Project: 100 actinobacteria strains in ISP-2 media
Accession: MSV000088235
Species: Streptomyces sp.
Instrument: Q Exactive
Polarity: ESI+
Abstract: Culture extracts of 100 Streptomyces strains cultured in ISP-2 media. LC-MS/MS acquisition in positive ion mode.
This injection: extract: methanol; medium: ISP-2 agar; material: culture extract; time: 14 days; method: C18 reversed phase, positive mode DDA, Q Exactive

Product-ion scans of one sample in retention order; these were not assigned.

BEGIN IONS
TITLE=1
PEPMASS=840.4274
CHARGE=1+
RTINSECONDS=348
840.429 100
622.302 67
540.297 36
740.413 35
594.307 17
822.419 16
623.305 12
472.162 12
523.270 12
454.150 10
554.166 8
741.417 8
722.403 5
640.313 5
437.149 5
541.301 4
424.153 4
823.420 3
END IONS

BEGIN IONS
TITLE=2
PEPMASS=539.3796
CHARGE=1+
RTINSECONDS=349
150.055 100
228.196 79
122.060 46
221.128 43
210.185 29
267.134 28
211.169 27
193.158 14
249.123 13
143.118 10
246.206 8
123.080 7
229.199 6
229.180 6
189.123 5
171.113 5
139.112 5
151.058 5
END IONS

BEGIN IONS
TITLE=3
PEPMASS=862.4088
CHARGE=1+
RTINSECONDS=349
862.410 100
762.394 29
516.303 7
763.399 6
662.297 4
676.251 3
844.399 3
517.307 2
277.025 1
123.081 1
469.143 1
242.960 1
150.056 1
474.371 1
840.342 1
472.082 1
165.943 1
156.994 1
END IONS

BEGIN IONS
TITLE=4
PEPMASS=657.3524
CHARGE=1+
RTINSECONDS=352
130.050 100
150.055 91
122.060 74
285.090 62
313.085 44
210.185 32
228.196 27
164.038 19
211.169 16
267.080 15
193.158 14
221.128 13
409.162 11
249.123 10
267.133 8
123.080 8
241.064 8
328.248 7
END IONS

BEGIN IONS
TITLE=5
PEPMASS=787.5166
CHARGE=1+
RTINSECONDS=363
201.123 100
369.275 38
419.250 31
219.134 25
401.239 24
301.139 7
370.278 5
202.127 5
183.113 4
165.102 4
283.129 3
569.391 3
402.243 3
420.253 3
487.385 3
154.086 2
100.039 2
102.091 2
END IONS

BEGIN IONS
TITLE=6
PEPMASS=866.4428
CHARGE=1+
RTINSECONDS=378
866.444 100
648.318 60
566.312 33
766.427 33
620.323 16
649.322 14
472.161 13
454.150 11
848.435 10
549.284 9
767.430 8
554.166 8
437.149 6
666.330 6
748.422 6
567.315 5
849.434 4
437.122 4
END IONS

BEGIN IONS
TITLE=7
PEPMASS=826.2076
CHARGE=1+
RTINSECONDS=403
284.055 100
424.139 62
121.065 28
341.077 26
406.129 20
403.077 17
286.071 10
425.142 8
285.059 8
378.134 6
385.067 6
342.061 6
246.040 5
149.096 3
342.081 2
268.061 2
170.045 2
217.014 2
END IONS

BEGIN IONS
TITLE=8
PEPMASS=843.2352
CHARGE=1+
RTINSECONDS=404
424.139 100
284.055 86
403.077 31
121.065 28
341.077 25
406.129 23
286.071 13
425.142 12
285.059 6
378.133 6
342.061 6
246.040 4
385.067 4
404.080 4
149.096 3
161.096 3
407.133 3
109.065 2
END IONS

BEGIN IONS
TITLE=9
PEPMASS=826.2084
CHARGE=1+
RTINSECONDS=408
284.055 100
424.139 59
121.065 30
341.077 28
406.128 19
403.077 17
286.071 12
285.059 9
378.135 8
425.144 7
385.066 7
246.039 5
342.061 4
268.060 3
170.045 3
123.080 3
149.096 3
342.080 2
END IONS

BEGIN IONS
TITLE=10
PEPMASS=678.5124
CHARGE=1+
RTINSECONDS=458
537.487 100
538.491 25
133.086 12
291.232 8
109.101 6
123.117 5
111.117 4
137.132 3
239.237 3
247.205 3
177.112 3
151.148 2
268.263 2
165.091 2
121.065 2
125.133 2
299.259 2
123.080 2
END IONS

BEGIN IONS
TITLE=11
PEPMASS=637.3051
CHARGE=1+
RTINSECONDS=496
581.243 100
525.180 61
582.246 17
393.086 10
469.117 9
526.183 8
637.305 8
337.023 7
123.041 1
239.046 1
123.080 1
394.089 1
END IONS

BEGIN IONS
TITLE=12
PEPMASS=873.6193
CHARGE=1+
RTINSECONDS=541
455.313 100
441.297 88
456.316 12
442.301 11
496.340 3
482.323 3
315.157 2
775.682 2
250.866 1
579.049 1
392.808 1
477.418 1
123.042 1
375.283 1
322.955 1
299.018 1
497.342 1
422.285 1
END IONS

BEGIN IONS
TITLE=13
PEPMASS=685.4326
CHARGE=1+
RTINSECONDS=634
685.436 100
123.041 19
313.269 15
313.303 14
313.255 14
313.286 12
313.342 11
313.322 11
137.057 9
678.697 6
366.192 6
313.362 6
181.084 6
193.082 6
267.121 6
367.881 6
560.300 6
262.866 6
END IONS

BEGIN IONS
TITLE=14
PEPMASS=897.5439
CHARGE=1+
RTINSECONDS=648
286.990 100
897.544 32
226.951 12
762.502 5
287.993 4
305.001 4
158.964 4
328.017 3
362.926 3
352.897 2
376.941 2
240.967 2
437.204 2
479.250 2
735.489 1
216.922 1
268.980 1
699.766 1
END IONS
